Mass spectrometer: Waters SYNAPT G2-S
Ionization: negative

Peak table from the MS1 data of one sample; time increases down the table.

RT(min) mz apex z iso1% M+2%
9.83 589.899 1.7e2 - - -
9.88 374.810 9.0e2 - - -
9.88 798.717 5.7e2 - - -
9.88 662.743 5.0e2 - - -
9.88 184.916 4.5e2 - - -
9.88 343.873 3.7e2 - - -
9.88 138.911 2.8e2 - - -
9.88 196.869 2.7e2 - - -
9.96 312.836 9.1e2 - - -
9.96 239.836 7.9e2 - - -
9.96 433.188 5.6e2 - - -
9.96 730.721 4.2e2 - - -
9.96 390.785 3.8e2 - - -
9.96 238.814 3.5e2 - - -
9.96 696.776 3.4e2 - - -
9.96 198.865 3.2e2 - - -
9.96 284.841 2.9e2 - - -
9.96 674.858 2.6e2 - - -
9.96 830.667 2.4e2 - - -
9.96 802.717 1.7e2 - - -
10.02 376.904 3.8e2 - - -
10.02 170.940 2.9e2 - - -
10.02 184.864 2.7e2 - - -
10.02 783.744 2.6e2 - - -
10.02 406.846 2.4e2 - - -
10.02 804.657 2.1e2 - - -
10.02 794.740 2.0e2 - - -
10.08 442.807 5.4e2 - - -
10.08 814.699 3.1e2 - - -
10.16 652.785 5.8e2 - - -
10.16 526.768 4.3e2 - - -
10.16 236.961 4.0e2 - - -
10.16 185.007 2.2e2 - - -
10.22 212.911 8.3e2 - - -
10.22 526.760 3.2e2 - - -
10.30 698.785 4.5e2 - - -
10.30 637.817 3.0e2 - - -
10.30 321.210 2.9e2 - - -
10.30 434.188 2.5e2 - - -
10.30 295.157 2.4e2 - - -
10.30 349.885 2.2e2 - - -
10.30 820.703 1.7e2 - - -
10.35 280.899 7.8e2 - - -
10.35 538.881 3.4e2 - - -
10.35 433.060 3.0e2 - - -
10.35 738.744 2.7e2 - - -
10.35 742.843 2.0e2 - - -
10.35 294.831 1.9e2 - - -
10.43 201.859 7.6e2 - - -
10.43 668.749 4.9e2 - - -
10.43 605.873 4.3e2 - - -
10.43 329.810 2.6e2 - - -
10.43 254.809 2.2e2 - - -
10.49 311.169 6.0e2 - - -
10.49 365.140 3.1e2 - - -
10.49 848.723 2.8e2 - - -
10.49 600.767 2.4e2 - - -
10.49 673.865 2.3e2 - - -
10.49 752.710 2.0e2 - - -
10.49 502.840 1.8e2 - - -
10.55 432.848 6.9e2 - - -
10.55 142.928 4.8e2 - - -
10.55 328.810 4.5e2 - - -
10.55 364.858 4.3e2 - - -
10.55 299.151 3.9e2 - - -
10.55 834.744 3.5e2 - - -
10.55 762.754 3.0e2 - - -
10.55 448.818 2.3e2 - - -
10.55 842.768 2.2e2 - - -
10.55 521.914 1.8e2 - - -
10.55 246.037 1.8e2 - - -
10.55 491.356 1.8e2 - - -
10.55 646.856 1.7e2 - - -
10.63 790.761 4.6e2 - - -
10.63 470.897 4.5e2 - - -
10.63 778.729 3.6e2 - - -
10.63 266.933 3.3e2 - - -
10.63 798.729 3.2e2 - - -
10.63 654.789 3.2e2 - - -
10.63 836.675 3.0e2 - - -
10.63 538.883 2.8e2 - - -
10.63 822.719 2.5e2 - - -
10.63 181.978 1.7e2 - - -
10.77 736.754 5.3e2 - - -
10.77 706.796 4.4e2 - - -
10.77 444.890 2.4e2 - - -
10.77 794.714 2.4e2 - - -
10.77 600.780 2.1e2 - - -
10.77 213.038 2.1e2 - - -
10.77 485.886 1.8e2 - - -
10.77 172.958 1.7e2 - - -
10.77 417.880 1.4e2 - - -
10.82 584.794 5.5e2 - - -
10.82 318.951 2.8e2 - - -
10.82 730.719 2.3e2 - - -
10.82 328.901 1.4e2 - - -
10.82 714.842 1.3e2 - - -
10.90 500.836 8.5e2 - - -
10.90 374.821 3.7e2 - - -
10.90 628.788 2.8e2 - - -
10.90 621.854 2.5e2 - - -
10.90 684.730 2.3e2 - - -
10.90 807.730 1.6e2 - - -
10.96 652.790 8.3e2 - - -
10.96 694.782 3.9e2 - - -
10.96 250.965 3.5e2 - - -
10.96 165.042 2.9e2 - - -
10.96 146.923 2.8e2 - - -
10.96 224.999 2.2e2 - - -
10.96 307.194 2.0e2 - - -
10.96 569.834 1.6e2 - - -
11.02 804.750 3.4e2 - - -
11.02 846.715 2.8e2 - - -
11.10 788.754 4.1e2 - - -
11.10 732.727 1.5e2 - - -
11.16 202.857 2.7e2 - - -
11.16 637.827 2.6e2 - - -
11.16 822.715 2.6e2 - - -
11.23 134.061 2.5e2 - - -
11.23 409.307 2.4e2 - - -
11.23 365.140 2.1e2 - - -
11.23 195.064 1.8e2 - - -
11.23 313.837 1.3e2 - - -
11.29 298.157 4.4e2 - - -
11.29 428.960 2.6e2 - - -
11.29 476.839 2.1e2 - - -
11.29 560.800 1.8e2 - - -
11.37 652.785 8.4e2 - - -
11.37 141.924 7.4e2 - - -
11.37 642.760 2.6e2 - - -
11.37 417.887 2.0e2 - - -
11.37 805.729 2.0e2 - - -
11.37 842.734 1.9e2 - - -
11.37 408.850 1.9e2 - - -
11.37 822.755 1.6e2 - - -
11.43 516.812 5.2e2 - - -
11.43 794.706 2.6e2 - - -
11.43 730.730 2.5e2 - - -
11.43 244.976 2.5e2 - - -
11.43 205.938 2.4e2 - - -
11.43 197.992 1.7e2 - - -
11.49 668.760 4.7e2 - - -
11.49 145.931 2.4e2 - - -
11.49 792.855 1.9e2 - - -
11.49 277.066 1.7e2 - - -
11.57 532.795 2.3e2 - - -
11.57 767.775 2.0e2 - - -
11.57 825.814 1.9e2 - - -
11.62 490.814 3.2e2 - - -
11.62 705.814 2.8e2 - - -
11.62 696.768 2.8e2 - - -
11.62 820.701 2.3e2 - - -
11.62 485.866 1.9e2 - - -
11.62 345.053 1.5e2 - - -
11.70 246.039 2.6e2 - - -
11.70 569.828 2.4e2 - - -
11.76 470.894 4.2e2 - - -
11.76 364.861 3.9e2 - - -
11.76 338.867 3.6e2 - - -
11.76 808.822 3.5e2 - - -
11.76 432.860 3.5e2 - - -
11.76 196.024 3.0e2 - - -
11.76 847.734 2.7e2 - - -
11.76 670.767 2.6e2 - - -
11.76 114.934 2.4e2 - - -
11.76 165.042 2.0e2 - - -
11.84 804.739 8.6e2 - - -
11.84 680.800 4.6e2 - - -
11.84 350.892 3.6e2 - - -
11.84 794.715 3.5e2 - - -
11.84 364.872 3.1e2 - - -
11.84 309.174 3.0e2 - - -
11.84 664.826 2.6e2 - - -
11.84 560.795 2.1e2 - - -
11.90 349.913 2.9e2 - - -
11.90 266.932 2.8e2 - - -
11.90 538.888 2.6e2 - - -
11.90 448.835 2.6e2 - - -
11.90 560.804 2.3e2 - - -
11.90 172.941 1.5e2 - - -
11.90 630.795 1.5e2 - - -
11.90 265.905 1.4e2 - - -
11.95 838.693 2.8e2 - - -
11.95 742.776 2.3e2 - - -
11.95 256.903 2.2e2 - - -
11.95 673.858 2.1e2 - - -
12.03 820.715 5.9e2 - - -
12.03 774.783 4.0e2 - - -
12.03 594.846 2.9e2 - - -
12.03 128.035 2.8e2 - - -
12.03 831.749 2.8e2 - - -
12.03 220.954 2.7e2 - - -
12.03 826.740 2.6e2 - - -
12.03 794.787 2.0e2 - - -
12.09 254.905 4.3e2 - - -
12.09 353.202 2.9e2 - - -
12.09 408.850 1.9e2 - - -
12.09 444.934 1.7e2 - - -
12.17 250.144 2.7e2 - - -
12.17 271.063 2.1e2 - - -
12.17 225.052 2.0e2 - - -
12.17 844.742 1.8e2 - - -
12.23 778.738 6.0e2 - - -
12.23 389.160 2.8e2 - - -
12.23 213.038 2.7e2 - - -
12.23 181.977 2.2e2 - - -
12.23 179.055 2.1e2 - - -
12.23 173.082 1.5e2 - - -
12.31 600.777 5.2e2 - - -
12.31 654.784 3.6e2 - - -
12.31 637.834 3.1e2 - - -
12.37 736.758 4.7e2 - - -
12.37 596.882 3.4e2 - - -
12.37 360.976 2.7e2 - - -
12.42 409.310 2.8e2 - - -
12.42 847.724 2.3e2 - - -
12.42 768.701 2.2e2 - - -
12.42 172.942 2.2e2 - - -
12.42 135.970 1.7e2 - - -
12.42 340.862 1.5e2 - - -
12.50 209.080 5.8e2 - - -
12.50 642.767 3.2e2 - - -
12.50 432.843 2.4e2 - - -
12.56 830.756 5.6e2 - - -
12.56 757.829 4.8e2 - - -
12.56 417.894 4.0e2 - - -
12.56 600.767 2.6e2 - - -
12.56 680.846 1.6e2 - - -
12.56 172.958 1.6e2 - - -
12.64 746.793 5.2e2 - - -
12.64 187.098 3.9e2 - - -
12.64 738.759 3.2e2 - - -
12.64 402.903 3.1e2 - - -
12.64 491.358 3.0e2 - - -
12.64 311.199 2.8e2 - - -
12.64 778.724 2.8e2 - - -
12.64 312.836 2.5e2 - - -
12.64 100.926 1.7e2 - - -
12.70 321.210 9.3e2 - - -
12.70 668.770 5.7e2 - - -
12.70 516.819 5.3e2 - - -
12.70 213.015 4.9e2 - - -
12.70 789.763 3.2e2 - - -
12.70 239.068 3.0e2 - - -
12.70 350.891 2.9e2 - - -
12.78 178.051 1.0e3 - - -
12.78 157.012 8.4e2 - - -
12.78 425.259 6.5e2 - - -
12.78 339.200 4.9e2 - - -
12.78 377.161 4.9e2 - - -
12.78 689.835 4.5e2 - - -
12.78 469.906 3.8e2 - - -
12.78 721.778 3.6e2 - - -
12.78 806.794 2.7e2 - - -
12.78 183.013 2.2e2 - - -
12.78 684.753 1.7e2 - - -
12.78 144.046 1.4e2 - - -
12.78 112.052 1.2e2 - - -
12.83 138.020 4.5e2 - - -
12.83 586.806 3.9e2 - - -
12.83 434.852 2.6e2 - - -
12.83 142.997 2.2e2 - - -
12.83 277.068 2.1e2 - - -
12.83 182.921 2.0e2 - - -
12.83 765.767 1.6e2 - - -
12.83 244.975 1.4e2 - - -
12.89 135.895 5.9e2 - - -
12.89 137.892 2.5e2 - - -
12.97 313.166 5.4e2 - - -
12.97 752.724 3.7e2 - - -
12.97 246.039 3.6e2 - - -
12.97 121.029 3.1e2 - - -
12.97 224.998 3.0e2 - - -
12.97 796.719 3.0e2 - - -
12.97 798.717 1.8e2 - - -
12.97 845.771 1.8e2 - - -
13.03 351.221 6.8e2 - - -
13.03 515.130 1.8e2 - - -
13.11 364.862 4.1e2 - - -
13.11 338.867 3.5e2 - - -
13.11 380.158 2.6e2 - - -
13.17 432.855 7.8e2 - - -
13.17 773.805 7.5e2 - - -
13.17 132.900 4.5e2 - - -
13.17 349.911 4.3e2 - - -
13.17 197.963 4.1e2 - - -
13.17 337.205 4.0e2 - - -
13.17 417.901 3.7e2 - - -
13.17 376.948 3.3e2 - - -
13.17 721.791 3.0e2 - - -
13.25 736.750 9.6e2 - - -
13.25 626.789 9.5e2 - - -
13.25 280.909 9.5e2 - - -
13.25 668.760 9.4e2 - - -
13.25 848.764 8.4e2 - - -
13.25 570.827 7.4e2 - - -
13.25 553.870 6.7e2 - - -
13.25 502.844 5.5e2 - - -
13.25 569.842 5.4e2 - - -
13.25 628.783 5.3e2 - - -
13.25 712.748 5.1e2 - - -
13.25 333.936 5.0e2 - - -
13.25 738.752 5.0e2 - - -
13.25 254.906 4.8e2 - - -
13.25 832.798 4.7e2 - - -
13.25 401.923 4.3e2 - - -
13.25 642.759 4.2e2 - - -
13.25 780.777 4.1e2 - - -
13.25 125.929 3.8e2 - - -
13.25 294.182 3.2e2 - - -
13.25 796.708 3.1e2 - - -
13.25 810.686 2.8e2 - - -
13.25 644.759 2.6e2 - - -
13.31 542.826 1.0e3 - - -
13.31 334.920 8.9e2 - - -
13.31 778.735 8.9e2 - - -
13.31 470.895 8.8e2 - - -
13.31 710.748 8.6e2 - - -
13.31 322.892 8.6e2 - - -
13.31 196.947 7.9e2 - - -
13.31 392.876 6.9e2 - - -
13.31 848.723 6.8e2 - - -
13.31 815.774 6.5e2 - - -
13.31 654.791 6.1e2 - - -
13.31 836.763 5.9e2 - - -
13.31 558.803 5.7e2 - - -
13.31 696.772 5.6e2 - - -
13.31 544.826 5.2e2 - - -
13.31 764.804 5.1e2 - - -
13.31 831.755 5.0e2 - - -
13.31 406.853 4.8e2 - - -
13.31 807.786 4.5e2 - - -
13.31 822.759 3.6e2 - - -
13.31 844.778 3.1e2 - - -
13.31 810.768 3.1e2 - - -
13.31 106.004 2.1e2 - - -
13.37 460.865 6.0e2 - - -
13.37 342.871 4.8e2 - - -
13.45 134.865 8.5e2 - - -
13.45 132.868 6.8e2 - - -
13.45 353.199 6.1e2 - - -
13.45 186.875 3.8e2 - - -
13.50 149.994 9.9e2 - - -
13.50 114.934 7.3e2 - - -
13.50 288.619 7.2e2 - - -
13.50 246.886 6.0e2 - - -
13.50 339.911 4.9e2 - - -
13.50 324.860 4.7e2 - - -
13.50 178.949 4.1e2 - - -
13.50 136.862 3.1e2 - - -
13.50 180.899 3.1e2 - - -
13.58 280.621 9.0e2 - - -
13.58 184.877 8.7e2 - - -
13.58 245.066 8.1e2 - - -
13.58 118.927 7.4e2 - - -
13.58 125.873 7.3e2 - - -
13.58 261.851 7.1e2 - - -
13.58 239.086 6.5e2 - - -
13.58 127.870 4.9e2 - - -
13.58 265.828 4.8e2 - - -
13.58 351.163 3.1e2 - - -
13.64 173.871 5.6e2 - - -
13.64 232.059 5.4e2 - - -
13.64 279.858 4.7e2 - - -
13.64 326.902 4.5e2 - - -
13.64 416.846 4.3e2 - - -
13.64 225.061 3.3e2 - - -
13.64 361.812 2.0e2 - - -
13.64 215.868 1.9e2 - - -
13.64 475.803 1.6e2 - - -
13.72 323.854 8.5e2 - - -
13.72 263.865 7.8e2 - - -
13.72 102.949 7.3e2 - - -
13.72 196.914 6.6e2 - - -
13.72 233.930 6.3e2 - - -
13.72 418.844 6.2e2 - - -
13.72 537.766 5.1e2 - - -
13.72 469.782 4.6e2 - - -
13.72 217.862 4.5e2 - - -
13.72 407.815 4.1e2 - - -
13.72 281.854 3.9e2 - - -
13.72 507.803 3.6e2 - - -
13.72 205.934 3.5e2 - - -
13.72 227.892 2.9e2 - - -
13.72 376.878 2.7e2 - - -
13.72 241.909 2.2e2 - - -
13.72 525.782 2.1e2 - - -
13.78 291.883 1.0e3 - - -
13.78 371.900 1.0e3 - - -
13.78 211.908 9.5e2 - - -
13.78 163.941 9.2e2 - - -
13.78 150.915 8.1e2 - - -
13.78 117.936 7.8e2 - - -
13.78 166.910 7.6e2 - - -
13.78 427.857 6.4e2 - - -
13.78 482.810 6.3e2 - - -
13.78 395.778 6.1e2 - - -
13.78 135.902 6.0e2 - - -
13.78 443.829 5.9e2 - - -
13.78 241.899 5.5e2 - - -
